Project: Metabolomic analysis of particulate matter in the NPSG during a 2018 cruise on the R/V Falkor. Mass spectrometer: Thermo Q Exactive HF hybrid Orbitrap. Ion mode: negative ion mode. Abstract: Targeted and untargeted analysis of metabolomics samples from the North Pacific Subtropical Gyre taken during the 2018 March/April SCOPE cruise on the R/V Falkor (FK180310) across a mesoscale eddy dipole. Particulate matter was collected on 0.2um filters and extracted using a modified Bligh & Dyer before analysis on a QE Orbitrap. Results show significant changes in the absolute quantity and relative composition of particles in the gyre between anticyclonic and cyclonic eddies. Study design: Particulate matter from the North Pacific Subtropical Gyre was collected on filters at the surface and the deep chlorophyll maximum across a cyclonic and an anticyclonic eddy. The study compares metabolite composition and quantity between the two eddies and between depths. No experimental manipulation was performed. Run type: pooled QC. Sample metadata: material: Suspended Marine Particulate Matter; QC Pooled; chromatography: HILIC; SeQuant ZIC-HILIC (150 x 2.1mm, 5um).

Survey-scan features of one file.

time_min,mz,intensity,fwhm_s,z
3.07,243.087,1.2e5,24,-
3.07,299.150,1.2e5,16,-
3.09,196.910,2.8e5,10,-
3.09,93.045,1.4e5,27,-
3.09,495.835,1.3e5,6,-
3.09,169.086,9.9e4,5,-
3.09,261.098,7.8e4,6,-
3.10,126.904,1.3e5,13,-
3.10,214.080,8.2e4,17,-
3.12,82.029,5.1e5,4,-
3.12,150.066,3.5e5,4,-
3.12,229.144,1.3e5,42,-
3.12,191.093,1.2e5,55,-
3.13,61.008,1.7e5,20,-
3.13,90.009,1.1e5,11,-
3.13,200.094,1.1e5,13,-
3.15,293.176,1.7e5,66,-
3.16,305.125,1.2e5,18,-
3.16,345.156,1.1e5,9,-
3.18,137.035,2.5e5,24,-
3.18,75.993,1.3e5,24,-
3.18,146.035,1.2e5,14,-
3.18,183.067,1.1e5,16,-
3.18,283.907,1.1e5,8,-
3.18,117.091,1.0e5,18,-
3.18,199.133,9.3e4,10,-
3.18,169.069,8.8e4,6,-
3.18,215.165,8.4e4,7,-
3.19,82.029,6.6e5,4,-
3.19,92.024,6.0e5,4,-
3.19,68.013,5.6e5,4,-
3.19,60.870,5.4e5,16,-
3.19,136.051,5.2e5,4,-
3.19,111.055,5.0e5,5,-
3.19,120.056,5.0e5,18,-
3.19,123.055,4.9e5,8,-
3.19,81.045,4.8e5,4,-
3.19,213.149,4.6e5,232,-
3.19,121.051,4.4e5,13,-
3.19,163.062,4.3e5,4,-
3.19,171.067,3.9e5,8,-
3.19,110.035,3.7e5,4,-
3.19,122.035,3.6e5,7,-
3.19,124.051,3.6e5,11,-
3.19,118.040,3.6e5,6,-
3.19,157.051,3.0e5,8,-
3.19,147.067,2.8e5,15,-
3.19,95.024,2.8e5,12,-
3.19,138.066,2.7e5,13,-
3.19,108.019,2.6e5,4,-
3.19,189.077,2.3e5,5,-
3.19,97.040,2.3e5,6,-
3.19,121.040,2.2e5,11,-
3.19,149.046,1.9e5,15,-
3.19,161.046,1.8e5,8,-
3.19,164.046,1.7e5,15,-
3.19,133.040,1.6e5,16,-
3.19,96.056,1.6e5,26,-
3.19,157.086,1.1e5,6,-
3.19,213.089,1.1e5,6,-
3.21,331.140,1.4e5,12,-
3.21,311.169,1.4e5,16,-
3.21,89.023,9.3e4,6,-
3.22,560.876,1.6e5,43,-
3.22,389.871,1.6e5,6,-
3.22,373.187,1.3e5,26,-
3.22,261.135,1.0e5,17,-
3.22,301.129,8.1e4,5,-
3.22,189.942,8.0e4,8,-
3.24,303.145,1.9e5,50,-
3.24,319.140,1.0e5,7,-
3.25,61.009,1.6e5,26,-
3.25,116.024,1.2e5,9,-
3.27,299.114,9.8e4,5,-
3.28,273.098,1.8e5,31,-
3.28,261.098,1.1e5,11,-
3.30,227.376,2.1e5,52,-
3.30,277.166,9.7e4,5,-
3.32,114.935,6.7e5,6,-
3.32,114.019,3.9e5,15,-
3.32,198.078,2.4e5,17,-
3.32,144.056,1.7e5,25,-
3.32,117.055,1.3e5,19,-
3.32,495.836,1.2e5,8,-
3.32,205.159,1.1e5,9,-
3.32,247.119,9.7e4,11,-
3.33,227.129,2.0e5,30,-
3.33,142.962,1.1e5,25,-
3.35,65.013,5.3e5,5,-
3.35,546.825,1.1e5,10,-
3.36,95.024,2.5e5,5,-
3.36,125.060,9.1e4,6,-
3.38,135.970,4.4e5,157,-
3.38,243.087,1.2e5,9,-
3.38,824.726,9.9e4,14,-
3.39,60.974,1.7e5,27,-
3.39,103.039,1.6e5,39,-
3.39,75.993,1.3e5,20,-
3.39,89.023,9.7e4,6,-
3.41,144.974,3.7e5,4,-
3.41,80.916,1.4e5,31,-
3.41,60.016,1.1e5,6,-
3.41,263.114,1.1e5,16,-
3.42,130.040,6.2e5,5,-
3.42,114.935,5.3e5,4,-
3.42,217.072,1.2e5,25,-
3.42,272.922,1.2e5,16,-
3.42,515.831,9.5e4,5,-
3.44,99.044,3.0e5,112,-
3.45,287.114,1.2e5,61,-
3.45,299.150,1.2e5,8,-
3.45,141.965,1.0e5,8,-
3.45,200.173,9.5e4,16,-
3.47,60.974,1.6e5,28,-
3.47,206.937,1.1e5,14,-
3.47,231.124,9.1e4,11,-
3.48,60.870,6.4e5,6,-
3.48,134.046,2.4e5,33,-
3.50,127.039,3.5e5,22,-
3.50,409.867,1.4e5,10,-
3.50,363.167,1.3e5,11,-
3.50,285.135,1.1e5,16,-
3.53,61.005,1.5e5,6,-
3.53,260.122,8.2e4,15,-
3.54,391.198,2.1e5,104,-
3.54,336.889,1.6e5,49,-
3.54,111.044,1.3e5,17,-
3.54,303.903,1.3e5,15,-
3.54,222.915,1.0e5,10,-
3.56,107.043,4.2e5,11,-
3.56,125.035,2.0e5,12,-
3.56,247.119,1.5e5,16,-
3.56,373.187,1.4e5,10,-
3.56,216.089,1.2e5,15,-
3.56,161.046,1.1e5,7,-
3.56,227.201,1.1e5,6,-
3.56,227.093,9.8e4,5,-
3.56,352.895,9.4e4,20,-
3.58,168.004,1.6e5,81,-
3.58,189.113,9.4e4,8,-
3.59,61.009,1.8e5,10,-
3.59,119.034,1.5e5,43,-
3.59,111.019,1.4e5,8,-
3.59,78.918,1.1e5,7,-
3.61,261.135,8.2e4,16,-
3.62,299.114,9.9e4,7,-
3.62,299.150,8.6e4,6,-
3.64,82.040,7.0e5,11,-
3.64,105.045,6.5e5,4,-
3.64,123.055,6.3e5,4,-
3.64,68.013,6.1e5,10,-
3.64,136.051,5.4e5,8,-
3.64,150.066,5.2e5,6,-
3.64,163.062,4.8e5,7,-
3.64,111.055,4.1e5,8,-
3.64,60.967,4.1e5,5,-
3.64,138.066,4.0e5,11,-
3.64,118.040,3.9e5,4,-
3.64,95.024,3.7e5,4,-
3.64,60.947,3.4e5,8,-
3.64,60.957,2.8e5,38,-
3.64,198.078,2.7e5,6,-
3.64,99.019,2.5e5,8,-
3.64,93.008,2.0e5,16,-
3.64,96.056,1.7e5,16,-
3.64,311.169,1.2e5,7,-
3.65,61.009,1.6e5,51,-
3.65,89.023,1.2e5,14,-
3.65,329.161,1.2e5,35,-
3.65,215.165,1.1e5,32,-
3.65,117.055,1.1e5,14,-
3.65,546.825,1.1e5,6,-
3.67,389.871,1.2e5,15,-
3.67,183.066,9.4e4,13,-
3.68,257.140,1.5e5,85,-
3.68,110.975,8.9e4,8,-
3.71,287.114,1.1e5,7,-
3.73,227.372,1.9e5,59,-
3.73,160.051,1.6e5,5,-
3.73,90.009,1.0e5,6,-
3.74,60.870,5.8e5,16,-
3.74,205.160,1.2e5,16,-
3.74,166.050,1.1e5,7,-
3.74,125.060,1.1e5,23,-
3.77,82.040,5.8e5,8,-
3.77,148.051,4.6e5,5,-
3.77,171.067,4.2e5,8,-
3.77,133.051,4.1e5,18,-
3.77,163.062,3.7e5,6,-
3.77,134.035,3.7e5,7,-
3.77,66.009,2.8e5,9,-
3.77,121.040,1.4e5,13,-
3.77,249.098,1.1e5,22,-
3.77,134.071,1.1e5,8,-
3.77,107.037,1.0e5,5,-
3.79,105.045,4.9e5,7,-
3.79,138.066,2.8e5,5,-
3.79,96.056,2.1e5,13,-
3.79,202.073,1.6e5,13,-
3.79,100.039,1.4e5,8,-
